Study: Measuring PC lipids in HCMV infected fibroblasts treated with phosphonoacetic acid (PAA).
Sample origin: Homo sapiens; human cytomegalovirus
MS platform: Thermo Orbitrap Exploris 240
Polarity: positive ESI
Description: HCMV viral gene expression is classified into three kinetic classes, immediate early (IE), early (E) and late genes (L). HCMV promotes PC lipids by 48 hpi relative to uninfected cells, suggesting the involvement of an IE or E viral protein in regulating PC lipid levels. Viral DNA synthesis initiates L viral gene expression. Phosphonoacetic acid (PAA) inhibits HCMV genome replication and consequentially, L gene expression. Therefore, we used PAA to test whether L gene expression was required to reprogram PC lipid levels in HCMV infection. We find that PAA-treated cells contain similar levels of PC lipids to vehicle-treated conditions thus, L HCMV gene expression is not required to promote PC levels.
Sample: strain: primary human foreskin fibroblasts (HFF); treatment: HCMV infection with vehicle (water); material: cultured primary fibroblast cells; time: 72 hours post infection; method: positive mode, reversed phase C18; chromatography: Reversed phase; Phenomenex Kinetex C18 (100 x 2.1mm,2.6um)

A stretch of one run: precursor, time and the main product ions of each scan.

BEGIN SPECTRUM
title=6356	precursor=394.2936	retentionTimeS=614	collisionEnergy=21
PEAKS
65.0712 | 43
76.9581 | 44
78.8869 | 48
105.8716 | 44
150.0269 | 65
163.8326 | 45
209.1175 | 100
256.2704 | 39
375.3290 | 43
394.2974 | 71
END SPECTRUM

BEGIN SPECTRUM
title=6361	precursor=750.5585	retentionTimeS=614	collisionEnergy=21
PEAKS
88.1120 | 100
750.5582 | 58
END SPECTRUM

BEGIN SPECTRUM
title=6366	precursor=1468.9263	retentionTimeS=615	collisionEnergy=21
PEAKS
171.1419 | 2
287.1628 | 2
338.8897 | 2
379.4306 | 2
407.0702 | 2
437.9574 | 2
563.0692 | 2
599.5001 | 3
645.3707 | 2
691.5820 | 2
875.4165 | 12
876.4183 | 13
904.4560 | 3
935.1841 | 2
1075.8289 | 2
1130.0873 | 2
1320.6390 | 2
1468.9268 | 100
END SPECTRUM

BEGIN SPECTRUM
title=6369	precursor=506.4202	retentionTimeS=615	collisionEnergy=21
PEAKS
116.1073 | 24
203.0856 | 100
316.0324 | 19
415.1501 | 20
END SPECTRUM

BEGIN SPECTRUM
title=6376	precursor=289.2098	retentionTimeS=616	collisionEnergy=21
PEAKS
88.1121 | 100
90.9768 | 18
199.1664 | 16
226.2031 | 16
END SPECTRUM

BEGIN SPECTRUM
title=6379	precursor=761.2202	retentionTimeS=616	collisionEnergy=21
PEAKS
184.0733 | 100
185.0773 | 7
299.0618 | 4
761.2193 | 26
END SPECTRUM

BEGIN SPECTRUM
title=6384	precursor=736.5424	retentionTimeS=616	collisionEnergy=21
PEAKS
78.9183 | 2
215.8326 | 2
327.0838 | 3
447.0996 | 2
488.5449 | 3
495.2654 | 6
515.6109 | 2
551.3284 | 8
607.3904 | 14
663.4526 | 13
736.5421 | 100
END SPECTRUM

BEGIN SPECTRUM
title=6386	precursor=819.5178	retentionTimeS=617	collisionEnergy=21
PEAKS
150.9001 | 70
156.1746 | 100
328.6869 | 51
481.0658 | 69
567.5164 | 52
618.3080 | 60
END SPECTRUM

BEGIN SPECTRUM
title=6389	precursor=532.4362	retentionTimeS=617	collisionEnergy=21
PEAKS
141.1696 | 30
142.1227 | 100
170.0625 | 33
369.3600 | 35
404.9650 | 38
488.4246 | 32
508.2272 | 28
END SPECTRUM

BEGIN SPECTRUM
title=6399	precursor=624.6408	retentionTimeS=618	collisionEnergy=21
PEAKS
88.1120 | 100
101.0410 | 20
306.1455 | 17
513.2551 | 33
566.5701 | 30
569.3206 | 26
END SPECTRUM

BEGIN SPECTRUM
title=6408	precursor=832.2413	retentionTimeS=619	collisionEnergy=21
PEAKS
170.1905 | 8
184.0737 | 18
221.0841 | 11
239.0953 | 7
281.0509 | 9
286.7598 | 5
299.0617 | 18
330.7015 | 6
344.9750 | 6
355.0697 | 53
359.0291 | 7
413.2658 | 6
415.0370 | 7
503.1071 | 5
672.6470 | 7
832.2400 | 100
END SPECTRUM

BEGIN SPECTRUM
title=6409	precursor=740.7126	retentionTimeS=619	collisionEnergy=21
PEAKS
95.4413 | 62
114.8284 | 59
151.9953 | 58
373.5327 | 67
408.0440 | 69
740.7158 | 100
END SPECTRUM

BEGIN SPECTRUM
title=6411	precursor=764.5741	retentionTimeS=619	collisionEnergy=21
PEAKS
102.1277 | 100
764.5740 | 37
END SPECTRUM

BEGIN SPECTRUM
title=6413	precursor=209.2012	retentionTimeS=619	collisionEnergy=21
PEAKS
149.0233 | 5
167.0337 | 1
209.2011 | 100
END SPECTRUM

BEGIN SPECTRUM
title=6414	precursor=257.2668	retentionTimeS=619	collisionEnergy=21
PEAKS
92.9363 | 1
103.9285 | 1
194.0095 | 1
195.0125 | 2
196.0049 | 1
202.0654 | 1
257.2669 | 100
END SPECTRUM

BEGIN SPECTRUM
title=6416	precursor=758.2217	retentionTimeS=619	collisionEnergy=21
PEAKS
137.0138 | 3
149.0448 | 12
161.0111 | 3
167.0557 | 6
184.0734 | 26
201.0601 | 3
221.0844 | 7
225.0425 | 5
239.0950 | 7
264.2675 | 7
281.0511 | 14
285.0110 | 3
299.0619 | 38
322.7231 | 3
341.0178 | 9
355.0709 | 13
359.0288 | 12
415.0372 | 14
429.0878 | 16
432.9084 | 3
502.4969 | 4
503.1065 | 11
758.2212 | 100
END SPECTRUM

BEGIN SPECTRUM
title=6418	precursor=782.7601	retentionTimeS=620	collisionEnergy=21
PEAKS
82.9451 | 9
93.9554 | 9
102.1277 | 100
184.0737 | 13
314.0509 | 10
560.3442 | 8
584.9443 | 8
599.4999 | 12
723.4932 | 14
779.3160 | 8
END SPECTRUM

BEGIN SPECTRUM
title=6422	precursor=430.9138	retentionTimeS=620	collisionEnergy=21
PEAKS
60.0808 | 7
64.9774 | 8
91.8875 | 3
98.9841 | 4
158.9640 | 100
300.1056 | 3
311.2937 | 3
361.0270 | 4
430.9150 | 16
END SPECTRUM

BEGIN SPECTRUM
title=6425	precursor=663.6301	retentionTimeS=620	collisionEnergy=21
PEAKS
439.2029 | 11
495.2657 | 90
496.2693 | 12
551.3280 | 100
552.3315 | 14
607.3906 | 79
608.3937 | 11
663.6268 | 26
END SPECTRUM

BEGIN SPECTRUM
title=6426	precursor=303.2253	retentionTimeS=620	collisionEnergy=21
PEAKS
96.0789 | 10
102.1276 | 100
120.9308 | 11
202.0897 | 16
273.1452 | 11
278.7784 | 10
END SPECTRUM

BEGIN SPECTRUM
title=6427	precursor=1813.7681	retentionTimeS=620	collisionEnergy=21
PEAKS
165.4290 | 68
181.4420 | 70
202.0899 | 100
255.9283 | 68
368.4868 | 74
381.8253 | 77
475.4590 | 76
493.3651 | 64
648.5822 | 74
805.1993 | 80
1759.6337 | 95
END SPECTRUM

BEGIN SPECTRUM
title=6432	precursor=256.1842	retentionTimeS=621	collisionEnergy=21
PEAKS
88.0758 | 1
125.1075 | 1
194.0092 | 6
256.1841 | 100
END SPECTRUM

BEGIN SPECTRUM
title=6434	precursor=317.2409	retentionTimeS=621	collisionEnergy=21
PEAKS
59.9335 | 10
71.0650 | 9
76.9884 | 8
100.9773 | 8
102.1277 | 100
200.8938 | 8
232.1979 | 9
274.0731 | 10
END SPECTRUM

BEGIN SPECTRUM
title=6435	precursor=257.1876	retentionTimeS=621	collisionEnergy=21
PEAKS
195.0132 | 2
257.1875 | 100
END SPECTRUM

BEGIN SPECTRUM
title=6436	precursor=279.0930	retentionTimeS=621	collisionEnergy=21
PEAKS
57.0700 | 7
71.0855 | 8
149.0233 | 100
167.0339 | 38
279.0933 | 17
END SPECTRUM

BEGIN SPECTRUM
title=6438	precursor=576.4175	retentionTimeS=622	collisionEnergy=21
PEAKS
88.1120 | 100
91.9917 | 24
102.1277 | 95
512.1697 | 22
576.4169 | 45
END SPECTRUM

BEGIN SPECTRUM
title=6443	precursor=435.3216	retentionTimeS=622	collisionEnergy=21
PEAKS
50.2378 | 25
70.7778 | 23
78.5148 | 24
78.5974 | 21
89.7330 | 25
125.3308 | 24
135.0358 | 23
178.6415 | 24
263.6883 | 21
333.5341 | 22
435.3262 | 100
END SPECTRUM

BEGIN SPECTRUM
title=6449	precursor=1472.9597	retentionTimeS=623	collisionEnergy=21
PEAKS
158.2048 | 29
242.9476 | 33
274.9693 | 100
278.9408 | 40
353.6724 | 36
368.8454 | 32
443.2775 | 34
575.5032 | 56
591.4682 | 34
602.5245 | 45
603.5351 | 41
1012.4285 | 34
1273.4572 | 39
1328.3826 | 37
END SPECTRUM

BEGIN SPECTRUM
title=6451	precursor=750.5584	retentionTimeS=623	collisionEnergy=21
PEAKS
88.1120 | 100
750.5583 | 59
END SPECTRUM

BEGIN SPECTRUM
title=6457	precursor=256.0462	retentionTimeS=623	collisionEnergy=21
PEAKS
194.0092 | 62
256.0460 | 100
END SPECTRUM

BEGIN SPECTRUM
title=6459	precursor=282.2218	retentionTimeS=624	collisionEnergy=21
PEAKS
67.0061 | 4
125.1242 | 4
203.0850 | 21
282.2215 | 100
END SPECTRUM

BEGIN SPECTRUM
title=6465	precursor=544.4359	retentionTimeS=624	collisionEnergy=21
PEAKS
83.8712 | 35
130.8929 | 36
227.0832 | 100
231.0479 | 44
249.7895 | 46
443.7706 | 37
527.3940 | 42
END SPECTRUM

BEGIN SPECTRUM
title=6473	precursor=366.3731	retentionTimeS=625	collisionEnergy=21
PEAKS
284.2950 | 11
366.3730 | 100
END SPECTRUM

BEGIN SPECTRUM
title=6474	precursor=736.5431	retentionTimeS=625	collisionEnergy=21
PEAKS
82.9330 | 3
188.1460 | 3
213.0691 | 3
285.0796 | 3
495.2645 | 4
531.6809 | 3
551.3284 | 9
607.3885 | 12
663.4496 | 15
736.5417 | 100
END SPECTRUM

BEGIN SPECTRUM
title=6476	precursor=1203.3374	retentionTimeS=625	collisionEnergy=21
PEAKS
149.0449 | 51
167.0555 | 12
221.0844 | 82
222.0850 | 15
223.0813 | 12
225.0431 | 37
239.0950 | 43
281.0512 | 42
282.0520 | 17
285.0091 | 16
295.1024 | 13
299.0620 | 61
300.0620 | 24
341.0185 | 38
342.0184 | 14
355.0700 | 100
356.0710 | 35
357.0675 | 34
359.0285 | 50
360.0283 | 22
415.0361 | 27
416.0384 | 13
429.0884 | 58
430.0909 | 26
431.0859 | 28
503.1068 | 14
1187.3053 | 19
1203.3274 | 15
END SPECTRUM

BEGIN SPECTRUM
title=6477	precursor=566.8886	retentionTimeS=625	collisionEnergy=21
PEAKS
89.9267 | 32
107.0926 | 30
158.9639 | 100
231.8032 | 36
234.8678 | 33
281.2955 | 50
282.2791 | 100
282.2974 | 38
283.2825 | 65
295.8435 | 42
299.3053 | 83
300.3093 | 81
307.1939 | 43
309.3263 | 32
310.3098 | 59
310.3299 | 61
311.3132 | 95
327.3367 | 63
328.3399 | 57
366.2922 | 34
398.1342 | 36
430.9138 | 69
END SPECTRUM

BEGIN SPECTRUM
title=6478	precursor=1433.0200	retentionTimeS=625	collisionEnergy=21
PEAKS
224.2231 | 37
263.9408 | 45
342.6578 | 40
508.1154 | 44
514.9724 | 42
575.5024 | 100
576.5038 | 64
589.5184 | 74
590.5225 | 71
634.5729 | 43
923.2160 | 40
972.2420 | 42
1304.6022 | 44
END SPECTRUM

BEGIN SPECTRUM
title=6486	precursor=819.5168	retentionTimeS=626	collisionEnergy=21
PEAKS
138.8903 | 56
144.8211 | 51
156.1380 | 59
156.1757 | 100
183.0714 | 57
302.0036 | 61
307.3148 | 60
400.9804 | 65
429.2387 | 85
787.1022 | 59
END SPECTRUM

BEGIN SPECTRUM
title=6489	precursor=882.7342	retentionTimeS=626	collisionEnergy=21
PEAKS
182.8543 | 8
184.0737 | 30
197.0808 | 100
261.1439 | 8
289.1711 | 10
304.3706 | 9
311.3671 | 9
366.2808 | 8
401.2187 | 12
532.3257 | 10
846.4446 | 10
882.7324 | 78
END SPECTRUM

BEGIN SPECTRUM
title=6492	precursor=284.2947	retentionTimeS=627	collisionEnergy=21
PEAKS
284.0565 | 1
284.2946 | 100
END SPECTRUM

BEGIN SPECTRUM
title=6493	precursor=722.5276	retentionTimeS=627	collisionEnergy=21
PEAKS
139.8165 | 2
237.0220 | 2
352.7565 | 2
408.4890 | 2
471.4739 | 2
495.2673 | 11
551.3272 | 21
607.3910 | 28
663.4533 | 31
722.5266 | 100
END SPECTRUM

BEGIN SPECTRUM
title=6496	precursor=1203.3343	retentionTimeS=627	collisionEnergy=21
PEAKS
133.9866 | 35
149.0450 | 54
161.0217 | 32
172.0604 | 30
178.1378 | 30
222.0856 | 33
223.0814 | 38
225.0425 | 40
229.9086 | 31
234.8229 | 37
239.0949 | 67
281.0518 | 54
299.0613 | 79
300.0627 | 49
313.6913 | 39
355.0690 | 64
356.0712 | 100
357.0681 | 99
359.0657 | 33
361.0273 | 47
429.0881 | 41
430.0874 | 40
431.0872 | 52
432.0841 | 46
507.9446 | 37
518.9427 | 34
545.8364 | 34
593.5930 | 33
END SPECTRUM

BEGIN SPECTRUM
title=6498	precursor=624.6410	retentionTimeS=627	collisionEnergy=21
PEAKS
78.0944 | 7
79.9030 | 8
88.1120 | 100
125.9425 | 9
215.1301 | 8
221.0840 | 13
239.0954 | 10
360.3306 | 8
420.2963 | 8
425.1219 | 9
430.9128 | 7
479.1397 | 8
487.7480 | 8
504.5959 | 9
511.3568 | 8
513.2584 | 10
537.5355 | 11
565.5656 | 29
624.6361 | 56
END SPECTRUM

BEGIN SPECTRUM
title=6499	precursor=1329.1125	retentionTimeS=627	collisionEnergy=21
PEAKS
197.8249 | 69
371.8958 | 67
386.4077 | 73
397.9605 | 70
471.8624 | 78
506.3394 | 73
546.2660 | 71
686.3712 | 88
1203.1382 | 100
1311.2307 | 89
END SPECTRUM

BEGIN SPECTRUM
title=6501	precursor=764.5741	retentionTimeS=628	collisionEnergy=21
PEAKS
102.1277 | 100
764.5740 | 38
END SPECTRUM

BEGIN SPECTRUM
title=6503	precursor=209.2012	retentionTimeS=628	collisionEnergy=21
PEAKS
149.0233 | 5
167.0339 | 1
209.2011 | 100
END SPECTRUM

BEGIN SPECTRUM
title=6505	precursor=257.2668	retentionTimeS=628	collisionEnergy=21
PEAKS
57.9942 | 1
61.9104 | 1
180.1551 | 1
195.0124 | 3
196.0055 | 1
257.2669 | 100
END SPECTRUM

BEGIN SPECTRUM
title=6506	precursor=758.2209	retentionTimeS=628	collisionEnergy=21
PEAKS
128.1238 | 2
149.0450 | 9
167.0553 | 3
184.0733 | 19
213.8913 | 3
215.1927 | 2
221.0848 | 5
225.0431 | 5
239.0946 | 6
281.0510 | 15
299.0617 | 26
341.0182 | 7
355.0700 | 15
359.0290 | 13
415.0363 | 15
429.0889 | 13
444.4489 | 3
503.1078 | 13
551.6087 | 2
552.2534 | 3
685.6924 | 3
758.2215 | 100
END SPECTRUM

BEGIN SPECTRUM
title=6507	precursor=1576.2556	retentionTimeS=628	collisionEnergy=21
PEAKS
188.4377 | 79
232.4400 | 82
1023.0125 | 91
1535.5304 | 100
END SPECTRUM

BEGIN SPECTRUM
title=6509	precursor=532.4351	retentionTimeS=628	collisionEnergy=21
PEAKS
99.9969 | 41
142.1228 | 100
244.0060 | 42
258.0869 | 39
END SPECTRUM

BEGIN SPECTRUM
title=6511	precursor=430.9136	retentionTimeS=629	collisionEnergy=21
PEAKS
52.9705 | 4
60.0809 | 11
64.9775 | 9
98.9843 | 6
158.9640 | 100
430.9159 | 18
END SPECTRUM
